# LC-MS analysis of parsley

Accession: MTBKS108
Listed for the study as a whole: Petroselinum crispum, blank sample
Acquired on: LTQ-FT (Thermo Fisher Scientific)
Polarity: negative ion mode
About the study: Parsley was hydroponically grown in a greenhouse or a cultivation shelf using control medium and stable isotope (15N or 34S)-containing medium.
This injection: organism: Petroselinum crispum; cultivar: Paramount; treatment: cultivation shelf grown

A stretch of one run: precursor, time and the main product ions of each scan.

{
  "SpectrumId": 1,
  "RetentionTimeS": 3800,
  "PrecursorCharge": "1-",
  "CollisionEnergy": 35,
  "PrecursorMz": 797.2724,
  "peaks": [[375.3376,97],[409.2853,70],[443.0923,173],[453.3085,69],[471.2839,74],[486.7097,128],[487.3826,479],[504.2948,101],[505.2732,999],[539.2125,169],[745.2822,105],[763.4219,186],[778.3524,115],[779.2780,390]]
}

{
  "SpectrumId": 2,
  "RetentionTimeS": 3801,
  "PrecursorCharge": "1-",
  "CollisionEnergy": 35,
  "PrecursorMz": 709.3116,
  "peaks": [[254.0161,175],[272.1814,112],[306.0552,999],[541.4332,54],[561.2778,51],[575.5264,42],[581.7753,77],[582.4177,147],[629.1421,43],[645.0887,47],[677.3652,47],[687.4775,41],[691.4601,80]]
}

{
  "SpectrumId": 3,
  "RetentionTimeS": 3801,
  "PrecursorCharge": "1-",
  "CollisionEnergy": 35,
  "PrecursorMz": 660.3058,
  "peaks": [[254.2107,67],[272.0946,64],[288.0290,45],[306.1377,999],[307.1000,460],[614.9155,43]]
}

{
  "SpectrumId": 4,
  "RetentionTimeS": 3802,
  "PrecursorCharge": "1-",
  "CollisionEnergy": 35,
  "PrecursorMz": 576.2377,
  "peaks": [[179.0630,173],[210.2063,140],[254.1525,719],[272.1402,810],[288.1369,161],[413.4310,194],[426.1356,157],[447.2798,192],[480.2830,169],[498.4408,334],[524.2607,400],[532.3055,226],[542.3858,269],[558.2174,999]]
}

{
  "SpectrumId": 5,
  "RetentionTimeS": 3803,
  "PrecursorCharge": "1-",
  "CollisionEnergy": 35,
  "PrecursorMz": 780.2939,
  "peaks": [[254.0903,189],[417.2800,247],[442.3135,311],[452.2074,190],[470.3293,213],[486.2268,748],[504.2966,999],[651.3349,186],[684.3959,148],[702.4465,145],[728.3808,195],[736.2437,414],[746.4592,386],[762.4407,585]]
}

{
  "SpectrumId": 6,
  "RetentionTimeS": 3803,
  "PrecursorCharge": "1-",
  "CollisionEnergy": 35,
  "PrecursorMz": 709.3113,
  "peaks": [[254.2051,170],[272.2739,72],[287.9415,69],[306.1292,999],[399.1446,43],[451.1259,59],[507.2914,60],[564.3652,100],[582.1292,249],[662.4849,60],[663.2372,62],[665.1638,50],[676.4195,52],[691.2833,145]]
}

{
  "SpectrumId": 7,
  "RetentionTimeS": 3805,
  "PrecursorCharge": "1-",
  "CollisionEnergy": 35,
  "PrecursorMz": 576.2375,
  "peaks": [[178.9860,140],[210.1109,127],[254.1655,445],[272.1672,722],[344.3817,179],[354.4010,190],[413.3637,236],[447.3087,126],[498.2569,382],[499.4330,162],[524.3134,243],[532.3501,347],[542.3422,380],[558.3786,999]]
}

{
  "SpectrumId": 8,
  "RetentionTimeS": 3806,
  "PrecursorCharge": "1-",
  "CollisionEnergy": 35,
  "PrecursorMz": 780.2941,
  "peaks": [[254.0517,226],[375.1722,205],[424.3777,112],[442.2420,230],[452.1792,167],[486.2322,562],[504.2695,999],[617.4202,184],[651.2930,242],[684.2828,165],[728.3207,307],[736.4345,520],[746.4224,276],[762.2845,601]]
}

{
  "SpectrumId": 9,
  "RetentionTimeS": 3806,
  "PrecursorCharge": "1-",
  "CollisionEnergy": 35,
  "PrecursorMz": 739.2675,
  "peaks": [[230.9960,150],[325.2754,175],[359.1581,188],[360.1401,172],[385.1586,104],[403.3566,561],[404.2809,466],[429.3359,91],[447.1711,867],[448.2894,999],[678.3715,174],[688.1544,97],[696.3216,208],[722.3696,903]]
}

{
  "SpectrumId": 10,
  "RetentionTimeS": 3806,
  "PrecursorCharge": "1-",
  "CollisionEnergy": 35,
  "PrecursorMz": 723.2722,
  "peaks": [[325.3032,48],[351.1882,96],[359.3265,81],[369.2810,99],[385.1981,146],[403.2450,999],[447.1694,192],[560.3448,334],[561.2905,88],[678.3012,176],[679.2991,202],[704.3939,44],[705.3715,87]]
}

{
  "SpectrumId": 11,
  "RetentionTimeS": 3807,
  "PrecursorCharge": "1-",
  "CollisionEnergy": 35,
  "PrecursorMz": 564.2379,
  "peaks": [[179.0936,42],[254.1239,198],[269.0856,221],[270.1379,247],[272.0070,358],[288.1642,95],[291.1547,48],[306.0786,999],[432.2007,101],[435.3873,59],[520.0048,59],[530.0696,44],[546.3038,140]]
}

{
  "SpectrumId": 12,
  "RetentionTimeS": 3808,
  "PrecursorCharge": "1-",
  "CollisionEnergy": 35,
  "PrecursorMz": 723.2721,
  "peaks": [[325.2241,57],[351.2090,85],[359.1615,112],[369.2565,114],[385.2047,164],[403.2885,999],[429.2534,61],[447.1732,254],[560.3623,271],[561.3510,92],[678.2440,157],[679.3185,226],[705.2935,145]]
}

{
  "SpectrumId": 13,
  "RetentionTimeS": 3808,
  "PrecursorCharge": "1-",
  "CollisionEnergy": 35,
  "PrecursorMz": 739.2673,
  "peaks": [[325.1743,157],[359.3244,154],[360.2676,228],[385.2396,133],[403.2319,632],[404.2896,395],[429.0588,152],[430.1911,126],[447.1664,891],[448.2263,753],[610.7797,141],[688.2159,134],[696.4626,429],[722.2238,999]]
}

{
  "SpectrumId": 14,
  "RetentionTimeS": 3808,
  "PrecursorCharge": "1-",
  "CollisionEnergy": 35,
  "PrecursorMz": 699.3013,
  "peaks": [[325.2847,73],[400.1084,292],[477.3721,130],[513.4188,510],[521.1763,121],[579.1356,78],[598.3890,172],[619.1832,999],[631.1240,108],[637.1363,251],[652.7132,80],[655.2215,396],[679.7835,125],[681.2093,321]]
}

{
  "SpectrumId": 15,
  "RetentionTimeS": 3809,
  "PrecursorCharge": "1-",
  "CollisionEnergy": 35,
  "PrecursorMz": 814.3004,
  "peaks": [[383.3145,41],[417.0763,115],[442.1147,48],[470.2819,129],[486.2589,240],[502.2289,51],[504.2621,428],[518.1425,109],[536.2342,999],[538.0146,143],[662.2788,112],[778.3646,123],[796.3272,712],[805.4712,42]]
}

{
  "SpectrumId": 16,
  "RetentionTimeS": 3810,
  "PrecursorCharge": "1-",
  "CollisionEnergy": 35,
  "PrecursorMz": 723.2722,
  "peaks": [[325.3248,56],[351.2727,98],[359.2057,110],[369.2469,137],[385.2088,123],[403.2090,999],[404.2421,218],[429.1592,67],[447.1434,281],[561.2399,78],[679.2544,215],[680.3816,75],[705.2285,119],[706.3181,73]]
}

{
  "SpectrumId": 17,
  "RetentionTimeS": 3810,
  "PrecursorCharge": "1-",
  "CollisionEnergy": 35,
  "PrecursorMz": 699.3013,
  "peaks": [[325.3807,564],[426.4362,263],[433.2962,240],[469.4826,426],[513.3124,529],[577.3320,369],[579.2618,243],[582.9496,730],[603.4555,332],[619.3303,770],[636.9567,250],[637.7229,353],[655.0096,999],[681.2503,785]]
}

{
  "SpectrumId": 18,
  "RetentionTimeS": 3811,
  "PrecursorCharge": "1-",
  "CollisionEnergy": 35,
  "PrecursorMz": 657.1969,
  "peaks": [[254.0458,90],[309.1680,81],[311.0894,87],[313.1890,722],[329.1484,999],[341.1533,149],[431.3193,57],[449.1841,72],[503.0885,77],[505.3058,79],[519.1929,289],[521.1238,845],[563.0512,196],[639.2283,520]]
}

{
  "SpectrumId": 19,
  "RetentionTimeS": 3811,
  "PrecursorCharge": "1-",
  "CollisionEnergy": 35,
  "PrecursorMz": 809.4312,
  "peaks": [[439.5024,72],[469.4485,43],[471.4236,179],[553.5472,84],[585.5609,156],[603.5169,127],[629.4986,999]]
}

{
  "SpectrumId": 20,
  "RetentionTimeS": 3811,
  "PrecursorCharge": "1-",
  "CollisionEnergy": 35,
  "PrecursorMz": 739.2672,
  "peaks": [[351.0695,100],[369.4454,169],[387.2397,103],[403.1492,338],[404.2767,300],[405.1995,248],[447.2448,639],[448.2629,463],[449.1336,804],[595.1880,101],[697.3453,826],[718.8825,133],[722.2414,98],[723.3163,999]]
}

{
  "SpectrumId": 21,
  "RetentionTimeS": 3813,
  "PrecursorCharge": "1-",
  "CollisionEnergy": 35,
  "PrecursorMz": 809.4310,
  "peaks": [[439.4482,57],[469.4019,53],[471.5615,189],[553.6351,44],[585.6113,167],[603.5374,153],[629.4781,999]]
}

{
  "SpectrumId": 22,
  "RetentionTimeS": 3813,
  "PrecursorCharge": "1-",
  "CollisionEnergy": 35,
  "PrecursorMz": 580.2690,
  "peaks": [[179.0580,55],[254.1681,113],[272.2117,204],[288.0400,94],[306.1613,999],[536.3394,219],[562.1623,46]]
}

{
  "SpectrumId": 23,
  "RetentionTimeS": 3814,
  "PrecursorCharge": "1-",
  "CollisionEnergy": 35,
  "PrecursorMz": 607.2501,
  "peaks": [[257.1620,168],[269.0695,456],[270.2380,186],[271.0457,507],[363.3628,414],[523.2244,193],[547.3600,592],[561.2679,476],[562.6754,259],[563.4429,698],[564.2646,163],[565.3020,999],[575.7621,564],[589.3962,520]]
}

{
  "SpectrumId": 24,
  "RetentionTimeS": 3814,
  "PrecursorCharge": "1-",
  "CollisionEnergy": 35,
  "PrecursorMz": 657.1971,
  "peaks": [[193.0921,55],[253.8489,48],[311.0654,60],[313.2913,433],[329.1511,677],[341.2218,64],[355.2047,73],[431.2552,132],[449.1760,176],[519.2631,122],[521.0381,999],[563.2079,205],[588.9216,176],[639.3912,503]]
}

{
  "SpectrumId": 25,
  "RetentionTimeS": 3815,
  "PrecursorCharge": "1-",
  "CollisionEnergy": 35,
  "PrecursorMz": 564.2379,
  "peaks": [[217.1318,100],[254.2124,119],[255.2190,169],[269.1046,153],[270.1022,173],[271.1353,164],[272.2457,267],[273.3044,116],[306.1004,999],[307.1631,512],[469.5096,458],[521.4829,180],[547.1297,165],[555.4969,100]]
}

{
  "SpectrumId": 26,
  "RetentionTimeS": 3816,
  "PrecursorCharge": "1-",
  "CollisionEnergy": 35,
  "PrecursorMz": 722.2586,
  "peaks": [[388.2499,88],[406.2340,253],[434.0953,96],[447.2850,189],[448.3432,159],[516.3897,110],[524.2601,158],[532.3035,100],[542.2471,213],[560.3365,999],[604.1296,97],[677.7982,198],[678.4451,746],[704.1732,95]]
}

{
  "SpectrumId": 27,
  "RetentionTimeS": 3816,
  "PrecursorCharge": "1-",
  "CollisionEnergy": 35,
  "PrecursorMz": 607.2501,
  "peaks": [[269.2137,671],[270.1879,468],[271.2602,487],[357.1772,315],[474.2517,341],[475.2244,301],[517.5546,311],[528.3610,421],[531.1373,520],[546.3199,311],[547.2319,543],[562.3672,506],[563.8381,999],[564.4588,266]]
}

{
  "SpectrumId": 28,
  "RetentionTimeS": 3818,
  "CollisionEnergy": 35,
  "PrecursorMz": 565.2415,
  "peaks": [[179.0678,82],[210.0865,90],[254.1324,74],[254.9890,60],[269.0437,106],[270.1191,65],[271.1554,85],[272.1840,171],[273.1804,93],[306.1055,999],[307.1021,826],[469.3833,280],[521.0430,105],[547.3179,137]]
}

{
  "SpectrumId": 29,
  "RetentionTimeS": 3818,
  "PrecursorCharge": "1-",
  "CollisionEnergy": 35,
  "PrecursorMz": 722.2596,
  "peaks": [[388.2298,66],[406.2711,198],[447.1147,72],[448.3528,196],[449.1544,101],[524.2993,221],[532.2610,68],[542.2839,168],[560.3345,999],[586.3332,58],[660.3422,81],[677.7335,233],[678.4650,811],[704.1078,135]]
}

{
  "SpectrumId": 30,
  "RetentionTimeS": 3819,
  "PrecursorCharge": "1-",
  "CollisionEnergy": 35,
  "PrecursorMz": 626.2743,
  "peaks": [[254.0970,68],[272.1162,498],[289.3147,80],[353.3713,999],[497.3781,65],[563.3379,198],[594.2836,82],[608.3007,259]]
}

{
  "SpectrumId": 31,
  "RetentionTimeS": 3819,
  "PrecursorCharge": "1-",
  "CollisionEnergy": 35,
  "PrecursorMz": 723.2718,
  "peaks": [[325.3519,196],[351.2925,163],[369.2747,203],[403.1994,856],[404.1805,999],[405.1671,364],[429.1805,170],[447.3164,355],[448.2600,338],[449.2855,193],[680.3730,739],[681.5612,230],[706.3171,185],[707.2788,214]]
}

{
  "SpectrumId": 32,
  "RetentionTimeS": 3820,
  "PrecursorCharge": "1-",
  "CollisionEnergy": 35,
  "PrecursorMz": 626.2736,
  "peaks": [[254.0475,135],[272.1723,468],[321.2062,54],[353.2748,999],[563.2991,117],[575.9803,40],[581.8657,107],[594.3972,88],[608.0899,110]]
}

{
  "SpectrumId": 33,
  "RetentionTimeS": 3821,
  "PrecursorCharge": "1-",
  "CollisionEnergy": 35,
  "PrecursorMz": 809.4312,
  "peaks": [[471.4974,119],[472.5301,82],[585.5827,219],[586.5764,140],[603.4345,82],[604.4655,48],[629.4750,999],[630.4390,603],[747.5800,42]]
}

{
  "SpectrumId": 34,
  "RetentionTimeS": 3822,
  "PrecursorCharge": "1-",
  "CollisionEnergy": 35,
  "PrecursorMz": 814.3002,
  "peaks": [[470.2782,137],[471.3022,198],[484.5040,95],[486.1120,163],[487.1410,97],[504.2463,257],[505.3279,198],[518.1391,116],[536.3159,999],[537.2704,584],[538.3406,269],[663.2696,91],[796.2858,433],[797.2866,611]]
}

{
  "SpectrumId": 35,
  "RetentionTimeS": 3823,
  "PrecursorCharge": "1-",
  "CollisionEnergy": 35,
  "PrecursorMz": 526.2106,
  "peaks": [[167.8749,47],[196.0915,727],[214.1003,345],[293.0649,46],[368.8504,47],[387.2568,54],[424.8053,57],[480.2305,199],[482.4169,65],[507.6855,210],[508.4119,999],[509.5847,69]]
}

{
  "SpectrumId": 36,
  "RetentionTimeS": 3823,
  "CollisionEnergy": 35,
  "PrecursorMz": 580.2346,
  "peaks": [[253.9889,110],[272.1873,124],[287.9149,63],[306.0975,999],[536.3476,371],[562.2816,72]]
}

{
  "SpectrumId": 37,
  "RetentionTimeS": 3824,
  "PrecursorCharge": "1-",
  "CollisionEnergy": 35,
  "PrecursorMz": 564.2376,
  "peaks": [[179.0215,55],[254.2306,147],[255.3229,108],[272.2073,88],[273.0833,65],[288.1460,55],[290.1229,64],[306.3378,361],[307.1139,340],[308.1728,999],[434.3241,73],[470.2394,75],[541.3900,49],[548.2486,215]]
}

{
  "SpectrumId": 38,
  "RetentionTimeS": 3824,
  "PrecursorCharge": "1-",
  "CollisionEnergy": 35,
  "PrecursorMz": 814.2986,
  "peaks": [[470.0875,123],[485.3235,77],[486.2857,160],[487.1606,67],[504.2027,340],[505.4042,256],[518.2961,150],[536.1915,999],[537.3989,358],[538.3484,133],[587.5582,58],[779.6558,62],[796.1699,489],[797.4042,369]]
}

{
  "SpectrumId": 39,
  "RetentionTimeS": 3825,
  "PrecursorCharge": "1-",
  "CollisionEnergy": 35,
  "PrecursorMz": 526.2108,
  "peaks": [[168.0380,71],[169.9768,42],[196.1119,999],[214.0986,194],[424.2830,54],[468.2645,53],[482.2934,71],[508.3292,735],[509.2924,64]]
}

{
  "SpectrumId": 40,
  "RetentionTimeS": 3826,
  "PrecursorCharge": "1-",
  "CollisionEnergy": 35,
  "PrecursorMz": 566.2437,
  "peaks": [[171.0856,45],[254.1422,174],[255.1877,54],[256.2078,56],[272.1689,324],[274.0967,51],[306.0638,398],[307.2769,678],[308.1715,999],[459.8133,58],[469.3833,75],[470.5450,67],[522.3217,106],[548.0412,174]]
}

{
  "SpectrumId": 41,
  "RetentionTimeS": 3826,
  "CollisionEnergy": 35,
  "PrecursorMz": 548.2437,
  "peaks": [[210.1587,210],[254.1124,541],[272.1904,999],[288.0325,180],[378.6569,127],[386.2042,107],[395.6670,306],[402.3027,419],[496.7350,152],[502.4726,293],[505.0994,113],[529.3449,115],[530.2076,802],[539.1551,111]]
}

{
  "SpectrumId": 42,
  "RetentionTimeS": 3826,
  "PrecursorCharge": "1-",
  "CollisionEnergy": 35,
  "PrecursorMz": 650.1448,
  "peaks": [[329.2354,95],[358.1302,57],[416.1510,65],[434.6755,139],[532.5707,71],[554.0557,117],[582.4997,101],[604.7415,167],[606.3215,999],[614.4048,66],[617.0460,145],[618.0919,70],[632.5095,101],[635.2742,59]]
}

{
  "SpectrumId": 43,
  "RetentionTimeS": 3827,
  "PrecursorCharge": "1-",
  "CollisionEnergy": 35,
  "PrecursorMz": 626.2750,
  "peaks": [[254.1341,183],[272.1845,593],[273.1922,68],[322.2473,52],[353.2840,999],[354.3773,364],[564.1140,94],[584.1714,45],[594.4354,129],[595.4505,74],[608.2764,136],[609.4122,59]]
}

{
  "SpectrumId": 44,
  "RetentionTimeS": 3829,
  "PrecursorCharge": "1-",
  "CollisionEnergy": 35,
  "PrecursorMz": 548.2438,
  "peaks": [[228.1515,138],[232.7976,135],[247.0547,176],[254.0833,365],[272.2519,762],[283.1591,107],[288.1508,143],[380.0641,133],[396.1931,127],[402.2438,678],[441.1272,118],[452.1520,112],[504.2922,219],[530.3591,999]]
}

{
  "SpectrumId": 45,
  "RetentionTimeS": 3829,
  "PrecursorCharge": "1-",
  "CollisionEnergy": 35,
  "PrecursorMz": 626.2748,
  "peaks": [[254.1344,178],[272.1548,417],[273.1023,57],[353.2686,999],[354.2921,261],[564.2256,63],[594.3516,112],[608.3112,133],[609.2252,99]]
}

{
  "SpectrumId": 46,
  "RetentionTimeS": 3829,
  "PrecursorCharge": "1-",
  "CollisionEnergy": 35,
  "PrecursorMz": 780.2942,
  "peaks": [[502.6009,114],[504.2216,272],[505.3155,442],[530.3290,194],[531.3501,427],[617.4547,111],[652.4261,122],[703.1302,113],[729.2850,300],[737.3745,127],[745.1916,124],[747.3462,388],[762.2433,261],[763.3568,999]]
}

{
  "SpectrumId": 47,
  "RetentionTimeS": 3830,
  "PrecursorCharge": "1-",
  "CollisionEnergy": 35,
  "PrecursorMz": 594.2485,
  "peaks": [[179.0918,72],[210.0230,59],[254.1062,549],[272.1709,999],[306.0276,116],[321.3012,830],[417.9584,63],[433.4553,66],[465.3148,83],[470.4357,42],[515.2502,50],[560.2772,57],[561.9809,59],[576.2817,327]]
}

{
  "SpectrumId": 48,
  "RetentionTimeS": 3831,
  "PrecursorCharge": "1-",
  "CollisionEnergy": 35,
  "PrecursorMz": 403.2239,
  "peaks": [[188.0971,93],[191.1754,999],[193.1537,101],[205.1425,116],[231.0973,186],[274.2432,181],[316.3730,88],[339.3428,179],[341.2860,187],[347.3916,67],[357.3039,259],[359.4191,457],[371.3167,92],[385.2641,200]]
}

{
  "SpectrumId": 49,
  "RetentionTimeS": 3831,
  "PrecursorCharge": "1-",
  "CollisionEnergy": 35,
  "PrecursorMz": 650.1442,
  "peaks": [[313.1089,69],[346.3309,74],[474.1707,63],[521.2693,68],[544.3161,67],[556.2300,52],[559.5273,42],[572.1747,133],[584.9488,61],[604.2841,80],[606.2461,999],[615.3732,53],[631.7001,68],[632.5472,116]]
}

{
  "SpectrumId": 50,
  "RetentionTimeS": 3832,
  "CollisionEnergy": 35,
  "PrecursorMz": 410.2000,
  "peaks": [[153.0492,213],[168.9874,259],[242.2040,305],[305.2805,999],[314.0874,203],[332.2311,677],[349.2813,703],[363.9533,560],[366.2966,572],[367.0864,287],[374.2419,788],[388.9586,367],[392.6891,667],[395.1667,397]]
}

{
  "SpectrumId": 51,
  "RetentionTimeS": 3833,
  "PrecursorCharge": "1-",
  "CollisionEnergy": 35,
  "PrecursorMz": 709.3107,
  "peaks": [[254.0588,154],[272.0761,171],[306.1909,999],[433.1654,72],[582.0071,138],[583.3167,177],[629.1495,161],[645.0485,106],[657.3144,61],[663.3354,82],[665.3183,162],[680.3932,65],[690.6353,219],[691.3388,172]]
}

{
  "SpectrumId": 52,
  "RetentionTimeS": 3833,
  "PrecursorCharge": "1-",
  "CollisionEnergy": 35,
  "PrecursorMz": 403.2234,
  "peaks": [[167.1329,102],[188.2118,116],[191.1201,999],[205.2296,82],[231.0840,246],[257.1300,92],[274.2363,95],[316.2204,104],[341.4194,222],[347.2946,80],[357.1417,152],[359.2775,564],[371.2249,91],[385.2322,73]]
}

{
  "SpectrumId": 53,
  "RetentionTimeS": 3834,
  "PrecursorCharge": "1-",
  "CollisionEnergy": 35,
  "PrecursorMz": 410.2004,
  "peaks": [[241.2467,940],[242.2756,697],[248.3024,131],[305.1933,322],[307.3508,145],[322.3552,127],[323.1049,318],[332.3013,158],[363.2817,175],[366.2187,999],[382.2204,169],[391.7727,714],[392.3805,769],[395.1525,221]]
}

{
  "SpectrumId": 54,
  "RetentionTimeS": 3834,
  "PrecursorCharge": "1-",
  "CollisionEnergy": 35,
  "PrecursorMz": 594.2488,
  "peaks": [[179.2166,155],[254.1718,541],[255.1983,120],[272.1669,999],[273.2228,149],[306.1837,92],[321.2976,575],[322.3195,276],[499.5089,140],[533.5550,106],[549.2892,107],[563.2728,227],[576.3133,260],[577.2876,186]]
}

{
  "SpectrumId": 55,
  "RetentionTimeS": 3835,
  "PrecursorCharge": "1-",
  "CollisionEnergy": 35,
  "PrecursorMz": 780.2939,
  "peaks": [[417.1183,86],[452.1276,91],[486.2846,245],[504.3442,232],[530.2692,296],[617.3808,128],[651.4272,142],[710.5523,93],[728.3460,209],[736.3152,75],[744.4800,120],[746.4000,259],[761.7363,163],[762.4321,999]]
}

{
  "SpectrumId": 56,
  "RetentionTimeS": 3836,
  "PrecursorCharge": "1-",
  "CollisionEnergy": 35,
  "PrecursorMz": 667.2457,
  "peaks": [[210.2327,172],[254.1382,965],[272.1399,999],[304.1749,651],[306.2060,518],[344.0382,257],[350.1566,160],[383.4200,82],[393.9876,458],[494.4485,116],[538.3614,438],[586.4162,91],[623.2740,170],[649.3176,682]]
}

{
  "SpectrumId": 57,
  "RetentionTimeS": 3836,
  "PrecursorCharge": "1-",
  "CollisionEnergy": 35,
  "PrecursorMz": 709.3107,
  "peaks": [[210.2426,95],[254.0481,99],[272.2129,104],[288.1366,136],[306.0846,999],[520.7443,70],[540.3489,260],[582.1620,420],[591.0363,106],[629.4158,106],[665.4575,151],[673.2579,113],[690.6152,218],[691.3581,132]]
}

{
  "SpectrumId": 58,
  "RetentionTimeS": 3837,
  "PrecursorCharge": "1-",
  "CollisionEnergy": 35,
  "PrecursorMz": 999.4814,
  "peaks": [[466.1970,933],[659.1986,705],[707.4193,667],[712.7074,963],[777.1689,889],[798.2323,380],[817.6356,349],[828.1780,418],[831.0125,434],[896.1508,999],[937.4680,682],[948.7166,450],[949.5725,427],[981.6235,649]]
}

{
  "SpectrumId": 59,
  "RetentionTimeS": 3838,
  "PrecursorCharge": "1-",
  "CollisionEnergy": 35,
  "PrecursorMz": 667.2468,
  "peaks": [[254.0431,999],[272.1543,645],[288.1099,75],[304.1113,281],[306.0776,275],[316.3539,113],[344.0627,172],[350.2126,294],[394.0517,451],[538.2979,795],[622.2676,113],[623.2319,76],[644.6313,71],[649.3222,920]]
}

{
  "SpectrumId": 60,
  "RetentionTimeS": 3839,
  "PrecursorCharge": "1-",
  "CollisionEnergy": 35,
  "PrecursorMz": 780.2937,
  "peaks": [[452.3405,172],[486.2187,519],[504.1811,724],[530.2896,733],[548.4539,283],[564.5417,224],[617.4852,260],[651.4586,273],[684.6395,198],[702.3099,286],[710.4571,225],[728.4101,254],[746.4495,546],[762.3946,999]]
}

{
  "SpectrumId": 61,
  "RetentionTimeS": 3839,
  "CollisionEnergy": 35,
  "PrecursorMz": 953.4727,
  "peaks": [[477.3928,144],[521.4561,467],[549.3950,119],[593.4117,165],[729.2956,71],[791.7245,103],[891.4936,109],[909.5635,999],[935.5054,121]]
}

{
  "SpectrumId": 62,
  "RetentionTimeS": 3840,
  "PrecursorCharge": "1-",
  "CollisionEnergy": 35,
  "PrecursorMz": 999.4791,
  "peaks": [[567.4691,160],[648.3920,130],[669.3545,364],[729.4863,85],[783.3291,546],[793.1112,87],[861.3348,387],[862.3234,345],[918.7253,999],[967.9365,80],[979.0035,275],[980.6909,394],[981.5901,231],[982.6858,89]]
}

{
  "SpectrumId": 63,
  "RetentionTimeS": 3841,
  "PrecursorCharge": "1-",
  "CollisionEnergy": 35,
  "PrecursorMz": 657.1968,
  "peaks": [[306.0526,398],[330.3060,186],[385.3625,351],[400.2230,168],[503.3802,375],[504.2775,999],[512.0419,201],[522.3813,371],[532.2540,199],[582.0730,276],[594.0594,183],[611.9404,186],[626.2464,320],[640.2739,329]]
}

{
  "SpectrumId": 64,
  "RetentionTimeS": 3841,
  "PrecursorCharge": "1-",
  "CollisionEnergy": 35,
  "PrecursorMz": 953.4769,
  "peaks": [[453.2918,45],[477.3245,109],[521.5414,280],[549.4951,66],[593.3494,180],[631.5673,57],[738.0547,42],[891.4547,52],[907.2625,122],[909.5730,999],[915.2863,40],[935.4747,204]]
}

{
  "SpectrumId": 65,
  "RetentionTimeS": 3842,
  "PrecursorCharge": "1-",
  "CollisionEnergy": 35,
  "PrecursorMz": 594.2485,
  "peaks": [[254.1742,284],[255.0959,126],[271.1622,199],[272.1668,674],[273.0992,267],[321.2092,999],[322.2146,731],[408.2890,124],[465.3611,131],[499.2758,168],[550.3885,767],[551.3728,817],[576.0576,546],[577.2209,400]]
}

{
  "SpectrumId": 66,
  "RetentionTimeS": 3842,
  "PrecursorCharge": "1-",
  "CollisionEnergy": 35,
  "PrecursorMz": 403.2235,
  "peaks": [[167.1744,137],[191.1292,723],[192.2080,798],[231.1442,210],[232.2328,132],[275.2963,107],[299.2608,141],[342.3484,422],[347.3251,90],[348.3052,128],[358.3087,200],[360.1572,999],[368.2071,81],[386.2328,98]]
}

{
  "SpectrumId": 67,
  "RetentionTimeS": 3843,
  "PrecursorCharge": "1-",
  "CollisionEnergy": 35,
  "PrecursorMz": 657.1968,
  "peaks": [[477.1353,55],[503.3527,999],[519.1887,74],[521.2589,210],[613.2462,89],[624.9752,67]]
}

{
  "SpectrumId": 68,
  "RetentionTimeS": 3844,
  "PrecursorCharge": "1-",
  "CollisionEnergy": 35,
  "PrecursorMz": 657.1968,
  "peaks": [[254.2744,289],[272.1966,336],[306.2370,443],[385.4022,192],[402.0531,313],[502.8424,160],[504.3013,999],[522.0854,232],[582.4880,436],[613.3237,179],[614.6064,235],[626.1024,162],[640.2895,230],[648.6063,176]]
}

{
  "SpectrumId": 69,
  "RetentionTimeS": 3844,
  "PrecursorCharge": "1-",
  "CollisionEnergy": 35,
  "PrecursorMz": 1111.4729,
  "peaks": [[742.4198,49],[760.2629,69],[794.4280,133],[838.5226,113],[982.6404,43],[1049.4406,347],[1067.5806,999]]
}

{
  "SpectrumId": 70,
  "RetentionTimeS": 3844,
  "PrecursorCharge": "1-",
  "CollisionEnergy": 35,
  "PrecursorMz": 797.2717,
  "peaks": [[288.3181,149],[375.1775,310],[471.2506,181],[486.3091,145],[487.0673,308],[505.3556,999],[539.1683,272],[667.1846,207],[735.0055,114],[745.2371,176],[753.2819,201],[763.4089,279],[778.1828,101],[779.1619,497]]
}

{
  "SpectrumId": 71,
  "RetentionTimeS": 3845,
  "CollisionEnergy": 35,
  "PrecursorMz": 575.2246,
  "peaks": [[299.0864,240],[321.0007,96],[357.3043,98],[401.3152,961],[413.2647,171],[439.4287,204],[497.1247,98],[503.3409,98],[513.3842,836],[527.1880,115],[529.2711,129],[533.3327,225],[547.2825,153],[557.1380,999]]
}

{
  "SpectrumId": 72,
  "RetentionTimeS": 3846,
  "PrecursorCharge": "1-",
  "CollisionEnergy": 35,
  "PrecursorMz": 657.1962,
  "peaks": [[503.3126,999],[521.1568,260],[613.3046,59],[625.2257,54]]
}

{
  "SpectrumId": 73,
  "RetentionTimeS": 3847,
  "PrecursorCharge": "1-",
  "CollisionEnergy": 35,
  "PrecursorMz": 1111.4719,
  "peaks": [[794.4523,47],[838.1537,50],[1049.4540,255],[1067.4519,999],[1093.2389,55]]
}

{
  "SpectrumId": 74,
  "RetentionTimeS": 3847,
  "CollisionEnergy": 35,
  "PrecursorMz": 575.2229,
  "peaks": [[191.1571,134],[283.3563,146],[357.2191,117],[395.3740,118],[401.1360,999],[413.2375,207],[426.1324,109],[439.2169,171],[457.1643,129],[513.4056,442],[518.2897,262],[531.2361,144],[557.1715,935],[557.8360,281]]
}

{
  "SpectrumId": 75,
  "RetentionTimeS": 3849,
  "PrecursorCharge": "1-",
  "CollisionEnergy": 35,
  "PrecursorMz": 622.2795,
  "peaks": [[186.1204,77],[312.2526,164],[313.1327,83],[330.2136,168],[346.2440,51],[364.1432,999],[365.1650,266],[604.5532,61]]
}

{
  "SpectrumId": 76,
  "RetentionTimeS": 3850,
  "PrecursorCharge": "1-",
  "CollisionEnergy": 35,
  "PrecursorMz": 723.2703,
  "peaks": [[231.0169,197],[306.1984,416],[351.1978,344],[369.2672,248],[385.2013,167],[395.1874,174],[403.2780,389],[413.3481,175],[447.3098,765],[601.2442,227],[645.5715,331],[679.0079,486],[689.4553,309],[705.3814,999]]
}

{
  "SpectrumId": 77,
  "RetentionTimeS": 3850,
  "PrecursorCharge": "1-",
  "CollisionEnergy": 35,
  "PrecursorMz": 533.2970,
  "peaks": [[277.2253,129],[318.3179,150],[329.3622,607],[343.3905,158],[361.3665,918],[387.3201,219],[413.3799,130],[457.3259,999],[487.3307,164],[489.3773,999],[497.3391,165],[501.1942,179],[503.4680,124],[515.3111,380]]
}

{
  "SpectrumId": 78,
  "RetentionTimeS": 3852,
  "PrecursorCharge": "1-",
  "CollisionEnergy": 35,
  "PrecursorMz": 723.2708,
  "peaks": [[284.1890,306],[306.1835,529],[351.2703,280],[369.3461,423],[403.1824,964],[413.3082,207],[429.2720,252],[447.2386,999],[645.4606,363],[663.6471,196],[671.4349,495],[679.4888,841],[689.4077,935],[705.3181,666]]
}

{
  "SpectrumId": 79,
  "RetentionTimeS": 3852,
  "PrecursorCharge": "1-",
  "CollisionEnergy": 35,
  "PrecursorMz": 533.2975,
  "peaks": [[179.0304,91],[318.3524,149],[329.2356,710],[339.2031,127],[343.2536,82],[361.3941,659],[387.2891,109],[414.3274,148],[457.3899,739],[487.2921,102],[489.3202,999],[498.0668,83],[501.3330,249],[515.2191,369]]
}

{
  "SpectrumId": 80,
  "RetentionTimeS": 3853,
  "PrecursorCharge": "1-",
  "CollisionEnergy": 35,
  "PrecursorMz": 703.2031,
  "peaks": [[507.5181,255],[533.3312,294],[535.9213,249],[537.6962,351],[543.2801,289],[571.3969,338],[637.2492,308],[641.4702,222],[656.6477,542],[658.6059,275],[659.4169,501],[684.4123,619],[685.2199,999],[701.2076,230]]
}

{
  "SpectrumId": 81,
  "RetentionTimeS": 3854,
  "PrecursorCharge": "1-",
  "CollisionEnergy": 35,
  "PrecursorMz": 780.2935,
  "peaks": [[306.1987,118],[307.1381,117],[375.1354,352],[376.1974,144],[453.1694,103],[486.1916,332],[487.3240,251],[504.2385,532],[505.1965,245],[652.3885,230],[729.4932,155],[747.4041,162],[762.3043,421],[763.4210,999]]
}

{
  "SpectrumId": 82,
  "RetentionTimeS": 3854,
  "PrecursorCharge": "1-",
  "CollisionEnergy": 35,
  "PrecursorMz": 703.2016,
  "peaks": [[365.3387,275],[470.2878,357],[507.3621,297],[530.0800,347],[542.4291,448],[549.5756,320],[565.1796,280],[613.5724,330],[617.1833,666],[658.1620,410],[659.3898,655],[671.1120,431],[683.9236,444],[685.2579,999]]
}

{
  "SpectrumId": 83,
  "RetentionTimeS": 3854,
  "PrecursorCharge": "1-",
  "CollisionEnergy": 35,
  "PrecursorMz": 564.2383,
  "peaks": [[254.1669,181],[269.2318,413],[271.0495,313],[273.1448,194],[289.1878,124],[306.1478,733],[307.0876,999],[435.4374,177],[446.2342,144],[469.2751,328],[470.2141,150],[519.1055,123],[521.3328,717],[547.4195,483]]
}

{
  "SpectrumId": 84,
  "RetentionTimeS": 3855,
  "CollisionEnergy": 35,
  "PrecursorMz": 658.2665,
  "peaks": [[306.2040,926],[358.3155,101],[400.1368,112],[402.1621,266],[503.6537,145],[504.2717,999],[519.4529,94],[522.0950,240],[582.2363,450],[602.1174,123],[608.3204,172],[612.1984,176],[626.3887,153],[640.3086,148]]
}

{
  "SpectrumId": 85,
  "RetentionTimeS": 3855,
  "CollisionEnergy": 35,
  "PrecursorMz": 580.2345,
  "peaks": [[205.8996,75],[254.1135,499],[272.1357,999],[306.1282,527],[384.2315,70],[419.0847,128],[451.2061,71],[451.9491,89],[484.5175,140],[506.0290,66],[518.3245,165],[536.4126,191],[548.2381,162],[562.3724,869]]
}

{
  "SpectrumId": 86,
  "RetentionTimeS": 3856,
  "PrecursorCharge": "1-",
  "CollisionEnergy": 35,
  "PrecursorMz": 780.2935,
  "peaks": [[375.1932,182],[377.2001,126],[486.2224,244],[487.2353,144],[488.2452,164],[504.2431,326],[505.3080,209],[506.2365,181],[651.9361,125],[720.1934,129],[730.3487,153],[748.5366,127],[763.3323,512],[764.4576,999]]
}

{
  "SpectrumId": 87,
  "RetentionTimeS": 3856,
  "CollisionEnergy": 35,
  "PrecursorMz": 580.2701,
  "peaks": [[210.1458,62],[254.1378,546],[272.2041,822],[306.1872,393],[307.3143,155],[316.2109,82],[381.3890,92],[451.1442,56],[483.7458,83],[520.4377,74],[528.2344,69],[536.3201,189],[548.3818,106],[562.2394,999]]
}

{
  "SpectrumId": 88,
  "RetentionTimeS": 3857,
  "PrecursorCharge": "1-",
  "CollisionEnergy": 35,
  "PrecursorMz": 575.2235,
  "peaks": [[214.2021,148],[285.0386,132],[320.1923,365],[321.2743,401],[398.1822,238],[401.2381,153],[402.3658,720],[426.4680,999],[432.1160,214],[442.8917,126],[444.3300,208],[458.4529,297],[532.1881,381],[558.2451,542]]
}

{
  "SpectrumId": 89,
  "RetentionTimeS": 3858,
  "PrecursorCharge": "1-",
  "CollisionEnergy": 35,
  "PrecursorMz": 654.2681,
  "peaks": [[306.2398,596],[367.3043,267],[368.2661,154],[414.3984,102],[446.2630,221],[458.3336,211],[475.2930,105],[476.2535,327],[502.3604,289],[519.8614,111],[582.4525,88],[610.6661,116],[622.2939,999],[636.4831,104]]
}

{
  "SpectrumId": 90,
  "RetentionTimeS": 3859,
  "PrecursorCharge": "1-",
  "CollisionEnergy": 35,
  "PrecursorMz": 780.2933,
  "peaks": [[375.2566,273],[376.2619,154],[486.1472,134],[487.2200,150],[488.3098,153],[504.2273,350],[505.2407,293],[506.2115,224],[652.4078,109],[653.3694,176],[730.2918,108],[748.4457,102],[763.3182,999],[764.3167,684]]
}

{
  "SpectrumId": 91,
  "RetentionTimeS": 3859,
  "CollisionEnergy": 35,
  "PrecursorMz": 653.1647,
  "peaks": [[295.2665,90],[305.9791,97],[339.2355,424],[341.2855,103],[365.1267,89],[367.2380,999],[413.3102,231],[431.2177,162],[445.2390,369],[457.1321,289],[475.2344,627],[501.3547,330],[519.2272,399],[609.2529,89]]
}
